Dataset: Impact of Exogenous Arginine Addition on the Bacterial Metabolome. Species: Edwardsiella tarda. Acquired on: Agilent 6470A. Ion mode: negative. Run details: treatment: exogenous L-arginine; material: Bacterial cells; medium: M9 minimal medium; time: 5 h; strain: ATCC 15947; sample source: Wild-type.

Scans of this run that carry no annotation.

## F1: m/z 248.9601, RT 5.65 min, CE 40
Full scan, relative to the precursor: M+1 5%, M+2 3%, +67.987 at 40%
[112.984 100]
[116.994 22]
[228.988 15]
[164.996 14]
[188.996 14]
[181.049 12]
[182.987 11]
[229.014 11]
[209.005 10]
[180.991 10]
[118.994 9]
[149.023 9]
[140.995 9]
[219.849 9]
[208.983 8]
[154.992 8]
[161.002 7]
[185.002 7]
[92.994 7]
[121.028 7]
[132.989 6]
[144.989 6]
[200.996 6]
[68.995 6]
[168.990 5]
[101.020 5]
[165.015 5]
[181.009 5]

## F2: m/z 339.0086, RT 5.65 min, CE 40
[171.102 100]
[323.161 9]
[78.958 7]
[130.086 7]
[167.011 6]
[339.010 6]
[110.984 5]
[152.995 5]
[194.987 4]
[166.992 4]
[103.919 4]
[214.993 4]
[128.995 4]
[218.868 3]
[98.023 3]
[186.999 3]
[235.000 3]
[130.888 3]
[185.021 3]
[172.105 3]
[127.111 2]
[171.006 2]
[132.958 2]
[116.995 2]
[174.878 2]

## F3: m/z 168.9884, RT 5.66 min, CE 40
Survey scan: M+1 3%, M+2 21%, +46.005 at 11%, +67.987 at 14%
[168.989 100]
[128.995 19]
[149.001 9]
[92.994 8]
[120.990 4]
[148.985 4]
[140.996 3]
[125.096 2]
[68.994 2]
[119.010 2]
[125.060 2]
[109.028 1]
[104.995 1]
[99.004 1]
[149.041 1]
[81.014 1]
[121.008 1]
[70.993 1]
[97.064 1]
[129.035 1]
[141.016 1]
[129.998 1]
[57.033 1]

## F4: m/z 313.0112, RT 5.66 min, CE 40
[313.012 100]
[219.135 74]
[188.996 67]
[209.002 58]
[164.996 46]
[140.994 45]
[169.009 37]
[189.016 37]
[244.984 34]
[116.995 34]
[161.001 34]
[128.995 33]
[178.991 33]
[209.022 29]
[252.993 29]
[229.009 29]
[130.086 29]
[185.002 26]
[187.000 25]
[182.987 25]
[68.994 24]
[181.009 22]
[249.037 22]
[228.988 21]
[132.989 21]
[94.993 21]
[206.986 21]
[168.990 21]

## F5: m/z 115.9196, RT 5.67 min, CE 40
[115.920 100]
[99.925 50]
[100.925 1]

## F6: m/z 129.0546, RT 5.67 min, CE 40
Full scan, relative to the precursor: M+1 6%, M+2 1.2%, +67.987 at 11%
[113.925 100]
[129.055 90]
[58.992 29]
[68.994 26]
[61.987 25]
[98.938 16]
[85.028 15]
[99.925 11]

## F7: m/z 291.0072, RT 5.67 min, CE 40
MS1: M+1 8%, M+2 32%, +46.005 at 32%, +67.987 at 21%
[186.998 100]
[166.992 67]
[207.005 40]
[116.994 32]
[250.996 15]
[204.989 14]
[270.982 13]
[227.013 12]
[230.987 12]
[202.994 10]
[182.988 7]
[271.007 7]
[159.006 7]
[222.999 6]
[92.994 6]
[154.993 6]
[128.995 6]
[178.992 5]
[210.981 5]
[223.020 5]
[139.001 5]
[108.989 4]
[242.987 4]
[183.005 4]
[194.987 4]
[163.001 4]
[208.983 4]
[222.979 4]

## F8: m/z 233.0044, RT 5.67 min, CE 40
[233.004 100]
[121.028 84]
[165.018 82]
[212.997 53]
[116.995 51]
[166.992 30]
[192.991 29]
[164.996 25]
[204.989 20]
[144.990 19]
[172.985 17]
[145.065 15]
[187.001 12]
[165.055 9]
[128.995 9]
[169.008 9]
[149.001 8]
[185.003 7]
[129.015 6]
[117.070 5]
[161.059 5]
[164.926 5]
[189.055 5]
[173.000 5]
[193.009 5]
[136.931 4]
[120.989 4]
[149.022 4]

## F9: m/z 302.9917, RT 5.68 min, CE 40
[284.974 100]
[116.927 38]
[268.943 29]
[170.986 26]
[159.044 22]
[128.995 20]
[154.992 19]
[282.983 19]
[216.989 18]
[92.994 17]
[198.982 16]
[238.993 15]
[218.985 13]
[142.992 13]
[199.000 13]
[178.992 13]
[132.990 13]
[111.005 13]
[115.919 12]
[235.060 12]
[174.998 12]
[179.011 11]
[285.975 10]
[262.995 10]
[159.005 10]
[242.988 9]
[234.982 9]
[166.992 9]

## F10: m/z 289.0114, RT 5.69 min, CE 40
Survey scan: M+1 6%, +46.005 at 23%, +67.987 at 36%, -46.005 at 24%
[289.014 100]
[116.994 57]
[164.996 57]
[128.996 47]
[185.003 47]
[225.017 41]
[154.992 40]
[205.009 36]
[116.927 35]
[249.001 35]
[135.005 34]
[221.042 31]
[269.010 29]
[111.005 26]
[200.997 26]
[228.990 25]
[144.990 25]
[92.994 22]
[137.001 20]
[240.989 20]
[268.982 19]
[221.003 18]
[182.987 18]
[220.983 17]
[152.995 16]
[130.991 15]
[186.998 15]
[166.992 14]

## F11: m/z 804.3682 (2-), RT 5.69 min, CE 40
[804.362 100]
[795.362 73]
[470.228 41]
[130.086 36]
[795.868 34]
[218.602 20]
[1102.484 16]
[128.034 13]
[610.333 13]
[786.347 13]
[127.050 11]
[440.223 8]
[482.266 8]
[243.169 8]
[255.107 7]
[796.358 7]
[488.232 6]
[373.210 6]
[1103.467 6]
[786.848 6]
[471.230 5]
[242.115 5]
[296.207 5]
[167.044 5]
[763.356 5]
[781.848 5]
[760.362 5]
[166.096 5]

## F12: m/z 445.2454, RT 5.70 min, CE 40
[445.246 100]
[130.086 35]
[164.070 17]
[226.156 12]
[147.044 8]
[401.242 8]
[280.166 7]
[254.186 7]
[113.071 6]
[314.149 6]
[78.958 6]
[129.102 6]
[240.989 5]
[259.145 5]
[155.081 5]
[87.055 5]
[411.193 5]
[224.805 5]
[410.193 4]
[206.986 4]

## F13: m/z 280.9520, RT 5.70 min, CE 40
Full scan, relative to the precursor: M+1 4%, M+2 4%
[280.952 100]
[79.956 18]
[130.991 7]
[98.954 6]
[176.996 4]
[217.806 4]
[197.002 3]
[128.995 3]
[240.989 2]
[232.983 2]
[166.991 2]
[261.002 2]
[152.996 2]
[194.987 2]
[260.977 2]
[116.994 2]
[82.959 2]
[156.990 2]
[149.001 2]
[144.990 2]
[87.007 1]
[180.989 1]
[221.004 1]
[192.991 1]
[212.997 1]
[132.989 1]
[204.989 1]
[217.009 1]

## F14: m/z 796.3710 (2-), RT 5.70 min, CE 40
[796.367 100]
[787.365 80]
[470.229 50]
[787.867 44]
[130.086 39]
[1086.491 22]
[128.034 17]
[127.050 15]
[610.327 11]
[488.239 10]
[238.083 10]
[219.200 9]
[440.227 9]
[778.358 9]
[788.366 8]
[151.087 8]
[243.170 8]
[373.210 7]
[471.233 7]
[1087.487 7]
[242.118 7]
[482.276 6]
[778.853 6]
[312.165 5]
[184.070 5]
[296.205 5]
[255.108 5]
[167.044 4]

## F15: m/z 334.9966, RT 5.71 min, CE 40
[182.987 100]
[116.994 99]
[186.998 93]
[166.992 73]
[210.980 65]
[230.986 59]
[207.005 42]
[250.994 41]
[202.993 38]
[294.983 36]
[92.994 35]
[116.927 30]
[204.988 28]
[132.989 27]
[154.992 27]
[232.984 24]
[190.992 24]
[128.995 23]
[135.005 23]
[186.123 23]
[115.919 22]
[314.988 22]
[164.070 22]
[268.985 21]
[94.993 21]
[218.986 21]
[211.001 20]
[111.005 20]

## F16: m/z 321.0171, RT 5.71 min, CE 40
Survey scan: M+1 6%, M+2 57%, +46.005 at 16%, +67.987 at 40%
[128.995 100]
[321.014 97]
[197.002 80]
[116.927 71]
[176.996 60]
[156.990 55]
[166.992 49]
[92.995 47]
[216.990 43]
[116.995 39]
[194.987 33]
[217.010 33]
[280.986 31]
[232.984 31]
[68.995 30]
[187.000 28]
[169.008 28]
[303.007 28]
[237.016 28]
[170.987 28]
[149.001 28]
[252.990 26]
[257.023 24]
[212.997 23]
[188.997 23]
[192.990 22]
[204.990 22]
[112.984 21]

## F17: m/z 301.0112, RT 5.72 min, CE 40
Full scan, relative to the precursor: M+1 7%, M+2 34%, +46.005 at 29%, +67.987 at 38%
[197.002 100]
[176.996 81]
[128.995 47]
[156.990 39]
[217.009 34]
[149.001 25]
[165.055 22]
[169.007 21]
[232.983 20]
[260.979 20]
[280.986 19]
[237.017 19]
[194.987 17]
[216.989 15]
[166.992 14]
[116.995 14]
[92.994 14]
[108.989 13]
[170.987 13]
[282.996 12]
[240.992 11]
[147.044 11]
[132.990 10]
[252.991 10]
[204.989 10]
[233.042 10]
[164.996 9]
[142.992 9]

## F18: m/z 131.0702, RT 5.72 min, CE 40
[115.919 100]
[131.070 74]
[85.065 56]
[100.932 18]
[116.920 11]
[86.068 2]
[113.925 2]

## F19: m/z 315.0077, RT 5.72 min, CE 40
[315.008 100]
[171.005 35]
[191.012 33]
[206.987 27]
[295.004 25]
[234.981 24]
[211.018 22]
[116.995 21]
[254.986 19]
[230.987 18]
[274.993 15]
[182.986 14]
[178.992 13]
[143.010 13]
[166.992 13]
[132.989 12]
[140.994 12]
[186.998 12]
[123.004 11]
[266.986 11]
[231.025 11]
[210.981 11]
[213.014 10]
[68.994 10]
[190.992 10]
[150.999 10]
[226.993 10]
[218.986 9]

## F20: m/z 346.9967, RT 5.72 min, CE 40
[194.987 100]
[128.995 91]
[242.988 81]
[178.992 78]
[203.012 76]
[222.982 75]
[198.999 70]
[183.005 61]
[218.986 61]
[166.992 59]
[214.993 59]
[176.997 51]
[262.994 46]
[223.020 46]
[116.995 44]
[286.994 44]
[224.996 43]
[156.990 43]
[306.979 42]
[68.994 38]
[182.989 38]
[132.990 38]
[197.003 36]
[155.011 35]
[230.987 35]
[94.993 34]
[202.993 33]
[180.991 33]

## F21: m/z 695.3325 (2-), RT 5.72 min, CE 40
[695.327 100]
[686.326 68]
[470.229 54]
[130.086 43]
[686.825 35]
[884.411 30]
[676.838 27]
[96.008 22]
[98.023 20]
[219.368 15]
[658.823 14]
[127.050 14]
[660.806 12]
[677.837 11]
[885.408 10]
[440.224 10]
[128.033 9]
[243.169 9]
[677.315 9]
[151.086 9]
[610.326 9]
[488.237 8]
[471.230 8]
[474.201 7]
[242.117 7]
[255.109 6]
[687.324 6]
[238.082 6]

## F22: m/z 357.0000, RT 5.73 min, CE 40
[130.086 100]
[255.052 93]
[212.045 26]
[199.181 22]
[232.985 19]
[78.958 17]
[312.266 17]
[204.990 16]
[209.003 16]
[225.160 15]
[140.996 14]
[129.102 14]
[252.992 13]
[224.860 12]
[268.983 11]
[299.078 11]
[336.995 10]
[316.985 10]
[185.003 10]
[240.989 10]
[188.997 9]
[293.003 9]
[92.995 9]
[98.023 9]
[224.997 9]
[116.994 9]
[94.994 9]
[146.987 8]

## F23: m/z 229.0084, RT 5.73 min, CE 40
[188.996 100]
[209.003 76]
[229.011 75]
[180.990 69]
[161.001 59]
[140.994 54]
[152.996 46]
[92.994 39]
[208.984 39]
[112.984 32]
[181.008 28]
[142.991 28]
[116.994 28]
[160.985 27]
[94.993 19]
[65.002 19]
[132.989 18]
[182.988 17]
[68.994 16]
[168.990 15]
[189.016 13]
[209.022 13]
[108.989 13]
[101.019 12]
[181.896 12]
[169.009 11]
[144.989 11]
[130.992 10]

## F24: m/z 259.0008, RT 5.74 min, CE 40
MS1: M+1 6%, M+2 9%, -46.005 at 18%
[154.991 100]
[174.998 95]
[259.003 37]
[195.005 22]
[192.988 21]
[238.994 19]
[218.987 17]
[190.992 11]
[102.948 8]
[171.005 7]
[198.983 7]
[198.998 7]
[146.937 7]
[142.992 5]
[178.993 5]
[219.007 5]
[170.986 5]
[145.007 5]
[190.927 5]
[223.225 4]
[215.012 4]
[92.995 4]
[191.012 4]
[152.995 4]
[210.981 4]
[116.994 4]
[87.007 4]
[182.986 3]

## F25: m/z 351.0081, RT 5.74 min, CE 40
[183.102 100]
[247.000 96]
[206.987 82]
[178.992 81]
[226.993 81]
[351.010 54]
[267.008 47]
[140.995 44]
[198.998 42]
[165.055 36]
[283.083 30]
[163.039 23]
[147.044 22]
[131.070 22]
[119.049 20]
[128.995 19]
[290.989 18]
[115.919 18]
[130.943 18]
[220.984 18]
[153.091 18]
[154.992 18]
[216.988 16]
[94.994 16]
[268.985 15]
[78.958 15]
[181.008 15]
[116.995 14]

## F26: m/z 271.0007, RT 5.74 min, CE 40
[116.927 100]
[186.998 84]
[204.989 72]
[166.992 64]
[116.995 60]
[230.986 59]
[202.993 48]
[250.992 47]
[182.987 45]
[92.994 40]
[147.005 38]
[154.991 35]
[128.995 34]
[187.018 33]
[210.982 32]
[167.011 31]
[231.011 26]
[211.001 24]
[207.006 23]
[99.004 21]
[207.025 20]
[68.995 19]
[108.989 18]
[156.990 16]
[251.016 16]
[183.006 16]
[222.999 16]
[99.925 15]

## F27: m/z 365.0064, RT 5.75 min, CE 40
[365.005 100]
[221.004 84]
[200.996 76]
[241.011 65]
[116.995 49]
[194.987 44]
[128.995 42]
[166.992 41]
[180.990 39]
[173.001 39]
[260.979 38]
[152.995 34]
[216.989 31]
[193.008 30]
[232.984 30]
[176.997 29]
[181.008 29]
[214.994 27]
[261.016 26]
[280.983 26]
[140.996 25]
[188.997 25]
[197.002 24]
[154.993 23]
[222.982 23]
[164.996 22]
[204.990 21]
[242.990 21]

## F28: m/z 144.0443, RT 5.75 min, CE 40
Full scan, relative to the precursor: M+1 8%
[144.045 100]
[115.920 2]
[116.049 1]

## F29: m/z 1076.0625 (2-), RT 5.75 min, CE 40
[1076.063 100]
[1067.558 27]
[1067.057 25]
[651.384 19]
[1054.049 16]
[538.299 14]
[1054.550 13]
[636.311 13]
[1068.057 12]
[180.077 9]
[452.288 8]
[339.204 7]
[1045.044 6]
[1055.050 6]
[1045.542 6]
[652.385 6]
[594.288 5]
[170.092 4]
[222.124 4]
[1068.554 4]
[539.302 4]
[240.134 4]
[637.310 3]
[228.171 3]
[1046.043 3]
[680.336 3]
[521.283 3]
[619.282 2]

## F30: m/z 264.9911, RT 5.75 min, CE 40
[153.091 100]
[197.081 58]
[216.989 35]
[244.980 32]
[264.988 31]
[178.992 22]
[224.997 22]
[204.991 18]
[245.005 14]
[128.995 14]
[112.984 13]
[130.992 13]
[176.996 12]
[116.994 12]
[115.920 12]
[194.988 12]
[68.994 10]
[220.987 10]
[197.003 9]
[161.001 9]
[156.990 8]
[184.985 8]
[221.079 7]
[137.001 6]
[181.008 6]
[205.049 6]
[132.990 6]
[140.995 5]
